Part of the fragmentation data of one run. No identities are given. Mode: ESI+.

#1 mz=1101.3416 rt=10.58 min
(281.0518 22.3) (297.0833 9.2) (341.0190 21.0) (355.0713 90.2) (356.0721 23.5) (357.0689 9.6) (371.1021 100.0) (372.1034 27.1) (373.0998 11.5) (429.0900 49.4) (430.0911 17.8) (445.1199 57.4) (446.1219 17.8) (503.1077 13.4)

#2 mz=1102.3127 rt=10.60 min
(281.0515 4.8) (341.0199 4.4) (355.0704 17.5) (356.0711 6.7) (357.0702 5.1) (371.1023 18.8) (372.1019 8.0) (373.1000 5.1) (429.0896 8.6) (430.0919 4.6) (445.1221 9.4) (446.1222 5.1) (447.1190 3.7) (1102.3156 100.0)

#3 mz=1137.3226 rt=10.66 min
(223.0627 1.8) (266.9980 2.2) (281.0509 7.3) (297.0828 2.9) (341.0182 7.2) (355.0697 30.4) (356.0708 2.4) (371.1000 37.6) (372.1015 2.3) (429.0887 19.0) (445.1200 21.3) (503.1075 5.6) (519.1376 3.6) (1137.3228 100.0)

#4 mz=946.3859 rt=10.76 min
(371.1042 2.3) (430.0935 1.1) (609.8622 7.2) (610.8689 6.3) (611.8799 4.3) (612.8836 6.2) (613.8935 2.7) (641.9248 16.4) (642.9273 11.1) (643.9377 14.4) (644.9138 1.4) (644.9495 8.7) (645.9515 2.7) (946.3891 100.0)

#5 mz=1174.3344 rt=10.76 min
(221.0833 1.7) (223.0623 1.9) (266.9948 1.6) (281.0520 5.4) (297.0831 1.6) (341.0174 7.5) (355.0704 25.7) (371.1001 25.4) (429.0895 15.3) (430.0871 1.9) (445.1215 18.9) (503.1084 5.6) (519.1398 2.4) (1174.3307 100.0)

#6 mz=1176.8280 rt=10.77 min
(281.0526 3.5) (355.0704 10.8) (356.0712 6.0) (357.0686 4.2) (371.1020 12.9) (372.1031 6.2) (373.1006 5.1) (429.0893 6.2) (430.0894 4.2) (431.0881 3.4) (445.1201 7.2) (446.1210 4.5) (447.1180 3.3) (1176.8309 100.0)

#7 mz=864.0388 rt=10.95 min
(564.5141 100.0) (592.5344 41.0)

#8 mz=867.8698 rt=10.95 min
(253.2525 4.7) (578.6786 4.2) (579.5308 83.1) (580.5341 100.0) (582.1129 7.7) (865.0307 4.2)

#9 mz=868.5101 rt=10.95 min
(579.5334 44.2) (580.5357 100.0) (581.5386 66.7)

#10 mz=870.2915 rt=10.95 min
(579.5338 11.9) (580.5375 58.9) (581.5408 100.0) (582.5434 83.3) (583.5478 5.4)

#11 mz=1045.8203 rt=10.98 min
(116.9678 3.4) (195.0356 74.7) (196.0393 13.8) (197.0399 2.4) (871.7689 6.2) (872.7733 5.3) (1045.8207 100.0)

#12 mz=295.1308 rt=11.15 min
(116.9682 47.7) (134.9786 6.8) (195.0359 88.3) (237.0831 100.0)

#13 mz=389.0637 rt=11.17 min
(116.9681 23.9) (134.9785 3.9) (195.0364 100.0) (371.0558 20.1) (389.0663 7.3)

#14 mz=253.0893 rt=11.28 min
(59.0625 43.0) (116.9679 67.3) (134.9784 5.7) (195.0359 100.0) (253.0887 13.0)

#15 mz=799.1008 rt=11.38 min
(217.0181 50.3) (411.0475 100.0) (587.0622 4.7) (605.0756 32.1) (799.1037 19.3)

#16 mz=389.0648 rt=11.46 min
(116.9679 23.9) (134.9783 3.7) (195.0360 100.0) (371.0545 18.8) (389.0638 6.5)

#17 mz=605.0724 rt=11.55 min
(217.0178 100.0) (411.0472 94.9) (605.0743 11.6)

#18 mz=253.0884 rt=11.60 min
(59.0628 41.5) (116.9679 63.7) (134.9784 5.2) (195.0357 100.0) (253.0890 11.7)

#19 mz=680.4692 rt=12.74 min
(439.2011 3.7) (495.2649 17.0) (551.3252 23.0) (607.3903 31.0) (663.4529 100.0)

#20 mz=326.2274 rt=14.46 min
(59.0513 14.7) (117.0931 8.4) (175.1325 5.1) (181.0164 4.6) (215.1771 6.3) (223.9775 5.5) (233.1926 9.0) (240.1614 6.3) (251.2002 18.4) (265.9889 5.9) (291.2761 7.0) (308.2198 20.8) (309.2285 100.0) (309.2828 4.8)

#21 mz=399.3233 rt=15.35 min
(59.0618 6.8) (173.0954 6.4) (195.0347 2.1) (199.0735 5.2) (217.0176 13.1) (256.9621 3.5) (296.2953 3.8) (299.1589 7.0) (338.9611 14.4) (353.3203 2.1) (356.9773 2.3) (381.3153 22.1) (382.3662 7.8) (399.3256 100.0)

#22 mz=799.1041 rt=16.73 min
(217.0174 53.7) (411.0462 100.0) (587.0594 5.3) (605.0747 31.9) (799.1047 18.9)

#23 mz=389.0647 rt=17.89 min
(116.9680 25.0) (134.9784 3.7) (195.0360 100.0) (371.0546 18.0) (389.0656 5.7)

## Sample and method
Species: Homo sapiens
Run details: run type: standard; material: lipid standards; method: positive mode
Study: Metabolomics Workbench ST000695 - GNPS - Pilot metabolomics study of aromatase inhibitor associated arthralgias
